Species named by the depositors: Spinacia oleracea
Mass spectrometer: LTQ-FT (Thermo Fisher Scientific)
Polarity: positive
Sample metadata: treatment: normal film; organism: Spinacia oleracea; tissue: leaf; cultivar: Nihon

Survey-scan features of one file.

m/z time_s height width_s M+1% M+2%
460.726 2749 7.9e3 15 - -
691.063 2750 2.0e4 28 - -
614.280 2750 2.0e4 11 - -
552.851 2750 1.7e4 28 - -
789.781 2750 1.6e4 23 - -
425.272 2750 1.3e4 11 - -
502.590 2750 1.2e4 18 - -
460.708 2750 1.2e4 21 - -
1105.679 2750 9.9e3 14 - -
1382.083 2750 9.8e3 16 - -
615.406 2750 8.7e3 75 - -
236.184 2752 2.5e4 42 - -
309.998 2752 2.4e4 12 - -
1021.661 2752 1.2e4 59 65 -
425.277 2752 8.3e3 18 - -
496.341 2752 7.8e3 23 - -
1279.713 2754 2.4e4 77 - -
603.434 2754 1.8e4 35 - -
655.514 2754 1.4e4 56 - -
784.478 2754 8.5e3 19 - -
378.030 2754 8.2e3 20 - -
762.604 2754 7.7e3 39 - -
308.001 2756 2.7e4 37 - -
733.624 2756 1.8e4 196 - -
853.143 2756 1.8e4 61 89 -
691.048 2756 1.6e4 11 - -
306.741 2756 1.6e4 25 - -
775.510 2756 1.4e4 54 67 -
425.266 2756 9.9e3 9 - -
613.468 2757 2.5e4 57 - -
595.474 2757 1.8e4 48 48 -
814.634 2757 1.4e4 50 - -
614.269 2757 1.3e4 12 - -
394.894 2757 1.3e4 18 - -
772.624 2759 1.4e4 67 - -
1105.648 2759 1.3e4 21 - -
1382.039 2759 1.2e4 9 - -
937.551 2759 1.2e4 54 60 -
335.259 2759 1.2e4 50 - -
616.494 2759 8.2e3 53 - -
791.628 2759 7.8e3 52 - -
956.625 2761 2.8e4 83 - -
614.259 2761 2.5e4 12 - -
691.039 2761 2.3e4 12 - -
552.835 2761 1.9e4 12 - -
789.758 2761 1.9e4 12 - -
745.624 2761 1.8e4 185 - -
786.603 2761 1.7e4 273 - -
541.283 2761 1.6e4 34 - -
394.885 2761 1.6e4 26 - -
502.578 2761 1.6e4 12 - -
425.260 2761 1.4e4 9 - -
921.379 2761 1.3e4 12 - -
460.698 2761 1.2e4 17 - -
368.560 2761 1.1e4 14 - -
760.588 2761 1.1e4 44 - -
599.411 2761 1.1e4 27 41 -
968.635 2761 9.8e3 44 46 -
387.767 2761 8.6e3 56 39 -
758.531 2763 1.2e4 46 - -
614.471 2763 1.1e4 57 - -
306.741 2764 1.6e4 28 - -
852.808 2764 1.3e4 45 - -
394.875 2764 1.1e4 7 - -
425.249 2764 1.1e4 9 - -
1261.699 2764 9.8e3 42 - -
502.571 2764 9.6e3 26 - -
460.688 2764 9.4e3 23 - -
368.553 2764 7.9e3 24 - -
959.575 2766 1.9e4 94 - -
204.498 2766 1.4e4 30 - -
691.016 2766 1.2e4 9 - -
975.547 2766 1.1e4 84 - -
552.816 2766 1.0e4 14 - -
1101.642 2766 8.1e3 73 60 46
309.998 2768 2.4e4 40 - -
394.308 2768 8.7e3 61 - -
787.606 2768 8.6e3 69 - -
940.601 2768 8.3e3 61 - -
306.746 2768 8.1e3 52 - -
772.588 2768 7.9e3 50 - -
691.028 2770 1.8e4 14 - -
614.250 2770 1.6e4 19 - -
552.826 2770 1.6e4 25 - -
788.590 2770 1.5e4 75 - -
460.693 2770 1.0e4 14 - -
394.879 2770 9.8e3 16 - -
425.254 2770 9.1e3 16 - -
843.457 2770 9.0e3 28 56 -
389.113 2770 8.3e3 9 - -
654.511 2771 3.0e4 59 - -
810.604 2771 1.1e4 55 46 -
381.036 2771 1.0e4 19 - -
822.603 2771 1.0e4 59 - -
394.892 2771 9.1e3 23 - -
382.030 2771 8.9e3 19 - -
599.411 2771 8.1e3 16 - -
957.628 2771 8.0e3 65 - -
757.527 2773 2.0e4 54 - -
204.498 2773 1.3e4 20 - -
394.889 2773 1.1e4 18 - -
746.628 2773 9.6e3 41 - -
1314.623 2773 9.3e3 58 70 -
1262.703 2773 8.4e3 43 - -
691.050 2775 1.8e4 16 - -
614.268 2775 1.6e4 20 - -
552.841 2775 1.5e4 14 - -
1286.704 2775 1.3e4 82 84 40
311.995 2775 9.2e3 30 - -
852.808 2777 1.6e4 28 - -
1382.062 2777 1.1e4 44 - -
734.628 2777 8.0e3 69 - -
1134.750 2782 1.4e4 123 - -
1146.758 2782 8.5e3 67 - -
425.268 2784 8.2e3 7 - -
1279.212 2788 2.5e4 86 52 -
350.117 2788 1.4e4 16 - -
614.285 2788 1.4e4 15 - -
541.276 2788 8.4e3 19 - -
425.278 2788 7.9e3 34 - -
394.901 2788 7.7e3 34 - -
691.057 2791 2.1e4 30 - -
614.275 2791 2.0e4 30 - -
552.849 2791 1.7e4 25 - -
789.776 2791 1.6e4 25 - -
394.896 2791 1.4e4 34 - -
1105.670 2791 1.3e4 39 - -
502.595 2791 1.3e4 11 - -
460.710 2791 1.2e4 22 - -
921.400 2791 1.1e4 26 - -
425.271 2791 1.1e4 13 - -
368.569 2791 8.3e3 28 - -
236.184 2793 2.0e4 25 - -
394.888 2797 8.3e3 21 - -
541.282 2799 2.3e4 21 - -
308.001 2801 2.2e4 13 - -
691.028 2801 1.5e4 13 - -
551.353 2801 1.3e4 49 - -
552.829 2801 1.1e4 12 - -
394.883 2801 1.0e4 12 - -
381.036 2801 9.0e3 44 - -
502.576 2801 8.7e3 12 - -
368.559 2801 8.1e3 13 - -
236.184 2803 2.2e4 34 - -
614.260 2803 1.3e4 15 - -
615.405 2803 1.0e4 93 39 -
601.411 2808 9.9e3 33 45 -
502.590 2808 9.8e3 34 - -
691.073 2812 1.3e4 21 - -
552.860 2812 1.0e4 11 - -
599.411 2814 1.3e4 61 - -
691.041 2816 1.7e4 17 - -
614.262 2816 1.5e4 19 - -
789.757 2816 1.3e4 32 - -
394.883 2816 9.9e3 10 - -
1105.644 2816 9.8e3 19 - -
425.262 2816 9.6e3 14 - -
308.001 2818 1.9e4 12 - -
552.838 2818 1.4e4 17 - -
502.582 2818 9.9e3 19 - -
502.565 2820 9.4e3 21 - -
394.886 2822 1.1e4 15 - -
460.700 2822 9.9e3 19 - -
614.248 2824 1.4e4 15 - -
541.617 2824 9.2e3 8 - -
552.829 2826 1.2e4 12 - -
394.876 2826 8.8e3 14 - -
350.117 2828 1.7e4 40 - -
483.273 2828 1.3e4 45 24 -
614.239 2828 1.3e4 15 - -
691.015 2828 1.2e4 7 - -
552.818 2828 1.1e4 17 - -
394.870 2828 7.8e3 15 - -
381.036 2830 9.0e3 26 - -
612.210 2830 9.0e3 11 - -
812.419 2830 8.4e3 44 - -
1396.894 2830 7.8e3 47 - -
635.432 2831 2.6e4 19 48 -
309.998 2831 2.4e4 59 17 -
617.421 2831 2.3e4 47 46 12
552.853 2831 1.3e4 7 - -
460.709 2831 8.1e3 7 - -
308.001 2833 2.8e4 48 - -
541.282 2833 2.7e4 76 - -
469.355 2833 1.3e4 74 - -
394.888 2833 9.1e3 13 - -
583.416 2835 1.5e4 15 48 -
614.222 2835 1.2e4 7 - -
579.285 2835 9.6e3 23 - -
691.024 2837 1.5e4 11 - -
552.823 2837 1.1e4 11 - -
502.567 2837 8.8e3 13 - -
691.049 2839 1.6e4 28 - -
460.703 2839 9.4e3 19 - -
425.264 2839 8.9e3 30 - -
789.738 2841 1.1e4 8 - -
697.482 2841 9.9e3 68 - -
311.995 2841 8.7e3 45 - -
1072.240 2842 1.8e4 17 - -
502.584 2842 9.8e3 32 - -
